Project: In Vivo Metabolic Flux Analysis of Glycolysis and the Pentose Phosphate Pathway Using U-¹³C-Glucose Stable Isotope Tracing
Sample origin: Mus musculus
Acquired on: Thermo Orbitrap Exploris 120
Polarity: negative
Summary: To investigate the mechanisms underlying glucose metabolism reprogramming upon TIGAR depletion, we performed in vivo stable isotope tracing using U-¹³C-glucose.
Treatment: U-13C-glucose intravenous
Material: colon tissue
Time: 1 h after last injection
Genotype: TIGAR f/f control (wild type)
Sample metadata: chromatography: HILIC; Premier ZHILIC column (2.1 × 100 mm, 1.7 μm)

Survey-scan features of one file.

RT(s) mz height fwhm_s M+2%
274 225.062 2.2e5 2 -
274 156.991 2.1e5 4 -
274 246.981 2.1e5 2 -
274 282.958 2.0e5 4 -
274 328.984 2.0e5 3 -
274 173.056 1.9e5 2 -
274 426.961 1.7e5 3 -
274 290.088 1.4e6 2 -
274 113.036 1.2e6 4 -
274 175.025 1.1e6 4 -
274 201.071 9.7e5 2 19
274 323.146 8.9e5 3 -
274 73.029 7.9e5 4 -
274 306.077 7.2e5 3 -
274 113.024 5.9e5 2 -
274 115.004 5.8e5 5 -
274 173.093 5.5e5 3 -
274 222.062 5.0e5 2 -
274 134.047 4.8e5 24 -
274 171.049 4.5e5 2 -
274 136.033 3.6e5 1 -
274 72.993 3.5e5 4 -
274 293.098 3.3e5 2 -
274 222.089 3.3e5 2 -
274 120.038 3.2e5 3 -
274 292.095 3.1e5 3 -
274 298.024 2.9e5 2 -
274 237.091 2.7e5 3 -
274 182.064 2.6e5 2 -
274 105.019 2.5e5 2 -
274 504.263 2.2e5 3 -
274 327.087 2.2e5 3 -
274 148.072 2.2e5 2 -
274 166.054 2.0e5 2 -
274 81.035 1.8e5 3 -
274 112.012 1.6e5 3 -
275 367.105 1.4e6 3 -
275 97.029 7.3e5 3 -
275 305.023 5.6e5 4 -
275 230.530 5.3e5 3 -
275 223.020 4.4e5 4 -
275 366.109 4.3e5 3 -
275 387.026 3.7e5 4 -
275 221.012 3.0e5 2 -
275 80.917 2.9e5 4 -
275 298.130 2.4e5 4 -
275 606.908 2.1e5 2 -
275 183.069 2.0e5 2 -
275 262.955 2.0e5 3 -
275 114.934 2.0e5 2 -
275 142.020 1.9e5 3 -
275 187.109 1.8e5 3 -
275 244.155 1.7e5 2 -
275 217.003 8.6e5 21 -
275 230.151 7.3e5 2 -
275 128.035 4.4e5 4 -
275 152.996 2.1e5 2 -
275 143.035 2.1e5 3 -
275 484.000 1.9e5 1 -
275 193.035 1.8e5 4 -
275 209.030 1.7e5 4 -
275 341.109 1.7e5 9 -
275 345.016 1.6e5 3 -
275 78.919 2.4e5 4 -
275 299.006 2.1e5 3 -
275 263.012 2.0e5 2 -
275 535.586 1.7e5 2 -
276 186.038 1.9e5 2 -
276 104.035 1.1e6 1 -
276 112.052 7.9e5 4 -
276 194.906 4.7e5 1 -
276 145.014 1.7e5 14 -
277 180.060 1.4e6 1 -
278 134.895 4.3e5 2 -
278 146.966 4.2e5 2 -
278 143.991 2.2e5 6 -
278 154.947 3.3e5 6 -
278 146.966 4.0e5 3 -
279 194.906 1.5e6 4 -
279 234.984 1.7e5 10 -
279 272.883 3.1e5 4 -
279 134.895 5.4e5 2 -
279 134.047 2.3e5 2 -
279 195.906 2.3e5 4 -
279 183.986 2.2e5 11 -
280 112.052 6.9e5 3 -
280 201.025 3.1e5 4 -
280 134.895 5.0e5 4 -
280 74.025 2.0e5 2 -
281 83.014 4.6e5 3 -
281 264.109 2.1e5 3 -
281 462.067 1.6e5 20 -
281 191.020 1.4e6 4 -
281 75.009 4.6e5 2 -
281 89.024 1.0e6 5 -
281 101.024 8.4e5 3 -
281 111.009 7.5e5 3 -
281 71.014 6.9e5 1 -
281 158.939 2.5e5 2 -
281 73.029 2.4e5 5 -
